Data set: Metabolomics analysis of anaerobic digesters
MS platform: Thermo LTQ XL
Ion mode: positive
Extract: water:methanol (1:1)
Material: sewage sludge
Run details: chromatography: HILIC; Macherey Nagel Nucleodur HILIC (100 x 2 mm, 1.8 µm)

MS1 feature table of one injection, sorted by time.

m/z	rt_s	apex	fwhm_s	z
179.040	58	1.7e5	11	-
88.063	58	1.6e4	5	-
79.989	59	1.5e5	47	-
83.060	59	5.1e4	18	-
317.193	59	1.2e4	6	-
194.069	59	9.7e3	50	-
144.138	59	8.4e3	43	-
287.116	60	4.8e4	8	-
274.273	60	1.2e4	14	-
173.078	61	1.3e4	8	-
223.154	61	9.8e3	23	-
144.047	61	9.7e3	10	-
122.097	62	9.6e3	8	-
384.295	63	1.4e4	23	-
74.096	63	1.1e5	60	-
328.196	63	9.5e3	15	-
122.096	63	9.1e3	11	-
172.152	63	8.6e3	8	-
117.054	64	7.9e3	27	-
158.153	65	8.9e3	11	-
88.075	66	1.6e5	20	-
168.122	66	3.2e4	37	-
101.071	66	1.1e4	14	-
316.211	66	1.0e4	11	-
196.067	67	9.2e3	27	-
719.058	68	4.5e4	55	-
287.043	69	4.8e4	18	-
378.321	69	9.5e3	67	-
95.060	69	8.8e3	10	-
287.116	70	1.6e4	6	-
733.996	70	9.0e3	12	-
59.060	71	2.8e5	5	-
344.041	73	7.9e3	15	-
177.043	74	2.8e5	12	-
717.061	74	1.1e5	56	-
243.097	74	2.4e4	22	-
714.064	74	1.5e4	28	-
234.040	74	1.3e4	9	-
428.321	74	8.4e3	35	-
127.050	74	2.4e4	20	-
452.394	74	8.2e3	72	-
165.113	76	9.5e3	14	-
482.404	77	1.7e4	10	-
144.982	77	1.3e4	7	-
88.075	79	1.8e5	32	-
151.096	79	7.2e4	24	1
458.346	79	1.8e4	37	-
709.073	80	1.1e5	55	-
289.040	80	1.6e4	10	-
59.060	82	2.5e5	16	-
195.125	82	1.1e4	10	-
232.043	84	2.3e4	6	-
707.075	85	2.7e4	55	-
124.087	85	1.1e4	19	-
215.175	85	1.1e4	23	-
88.063	86	2.0e4	16	-
193.106	86	1.8e4	30	-
215.089	87	1.8e4	26	-
123.092	87	1.6e4	6	-
526.430	87	1.2e4	26	-
287.029	87	8.1e3	5	-
59.060	90	2.3e5	5	-
95.060	91	8.2e3	26	-
81.987	91	7.9e3	8	-
716.061	92	1.4e4	23	-
64.015	93	1.6e5	6	-
212.149	93	5.2e4	48	-
217.104	93	4.6e4	47	-
175.096	94	8.0e4	31	-
210.133	94	5.0e4	27	-
468.388	94	1.1e4	48	-
712.066	95	1.4e4	11	-
71.037	95	9.0e3	14	-
165.112	97	9.4e3	29	-
408.368	97	8.0e3	27	-
438.378	98	1.9e4	62	-
502.372	98	1.1e4	45	-
424.362	98	1.0e4	52	-
124.087	99	9.4e3	24	-
287.029	101	7.9e3	13	-
512.415	102	8.1e3	35	-
177.043	103	2.8e5	5	-
179.040	103	2.6e5	6	-
713.067	103	2.5e5	54	-
711.070	103	2.2e5	56	-
715.064	103	1.9e5	54	-
338.050	103	1.1e5	39	-
340.047	103	7.4e4	55	-
283.049	103	4.7e4	23	-
336.053	103	4.3e4	10	-
342.044	103	2.9e4	20	-
88.063	103	1.7e4	10	-
230.046	103	1.6e4	12	-
285.046	104	8.5e4	7	-
181.037	104	4.8e4	9	-
721.055	104	1.5e4	27	-
607.030	105	9.5e3	16	-
306.263	106	1.9e4	68	-
496.419	106	1.0e4	56	-
283.034	106	9.3e3	10	-
122.096	106	8.1e3	38	-
245.076	106	9.8e3	12	-
59.060	107	2.4e5	10	-
305.157	107	1.2e4	23	-
261.130	110	3.1e4	65	-
88.075	111	2.1e5	9	-
60.044	111	1.8e5	21	-
64.015	111	1.6e5	15	-
79.989	113	1.7e5	4	-
81.044	115	1.0e4	9	-
134.081	115	8.6e3	21	-
179.040	117	1.0e5	7	-
60.044	118	1.9e5	5	-
64.015	118	1.7e5	8	-
259.115	118	1.3e4	39	-
79.989	119	2.3e5	9	-
240.152	119	1.5e4	26	-
243.170	120	1.1e4	28	-
165.113	120	8.2e3	47	-
252.102	121	1.5e4	7	-
168.068	121	7.8e3	11	-
136.061	122	1.2e5	7	-
256.175	122	6.9e4	75	1
214.016	123	2.8e4	21	-
287.116	124	5.4e4	15	-
378.321	124	8.9e3	20	-
286.120	124	8.3e3	17	-
272.258	124	7.9e3	56	-
60.044	125	2.4e5	7	-
144.982	125	4.8e4	11	-
136.061	126	1.8e5	6	-
219.122	126	3.2e4	62	-
181.027	126	1.7e4	72	-
133.027	126	1.3e4	23	-
79.989	127	3.4e5	5	-
101.071	127	1.9e4	26	-
252.103	127	1.8e4	12	-
252.116	127	1.5e4	12	-
96.921	127	9.7e3	11	-
105.042	127	9.3e3	10	-
64.015	129	2.7e5	15	-
60.044	129	2.4e5	8	-
203.139	129	1.1e4	14	-
287.117	131	6.7e4	69	-
254.159	131	4.6e4	66	-
267.047	131	9.7e3	26	-
266.124	132	1.6e5	28	1
239.149	132	1.6e5	67	-
81.987	132	1.6e4	9	-
111.066	132	1.0e4	18	-
96.921	132	8.4e3	10	-
252.113	133	2.5e4	14	-
168.068	133	7.9e3	8	-
153.040	134	2.3e4	38	-
159.043	137	9.9e4	20	-
83.060	137	8.7e3	7	-
168.065	137	8.6e3	41	-
272.170	138	1.2e4	40	-
252.096	138	8.7e3	18	-
79.989	139	3.0e5	7	-
199.038	139	1.3e4	36	-
114.091	139	1.1e4	45	-
283.026	140	8.3e3	26	-
81.988	141	1.2e4	5	-
137.045	142	2.7e5	6	-
64.015	143	2.6e5	9	-
60.044	143	2.4e5	4	-
189.123	143	1.1e4	20	-
198.923	143	8.1e3	13	-
79.989	144	3.4e5	4	-
96.921	144	1.2e4	17	-
136.061	146	3.4e5	6	-
89.079	146	1.1e4	22	-
247.165	146	8.5e3	10	-
286.106	146	7.9e3	37	-
81.988	146	2.2e4	20	-
268.098	146	1.8e4	18	-
308.096	146	1.3e4	37	-
159.043	147	1.0e5	35	-
268.109	149	1.1e4	7	-
60.044	150	2.6e5	7	-
142.016	150	4.8e4	56	-
277.104	150	1.3e4	29	-
300.053	150	1.1e4	34	-
193.143	150	9.5e3	44	-
537.217	150	9.3e3	10	-
124.087	150	7.8e3	8	-
268.099	151	1.5e4	20	-
244.191	151	1.2e4	31	-
164.110	153	1.7e5	8	-
146.980	153	2.4e4	59	-
213.054	154	1.7e4	56	-
286.108	154	9.7e3	9	-
166.974	154	8.8e3	32	-
252.096	155	1.7e4	21	-
391.284	155	1.2e4	16	-
286.121	155	8.4e3	46	-
171.043	155	8.3e3	6	-
64.015	157	2.8e5	10	-
60.044	157	2.7e5	10	-
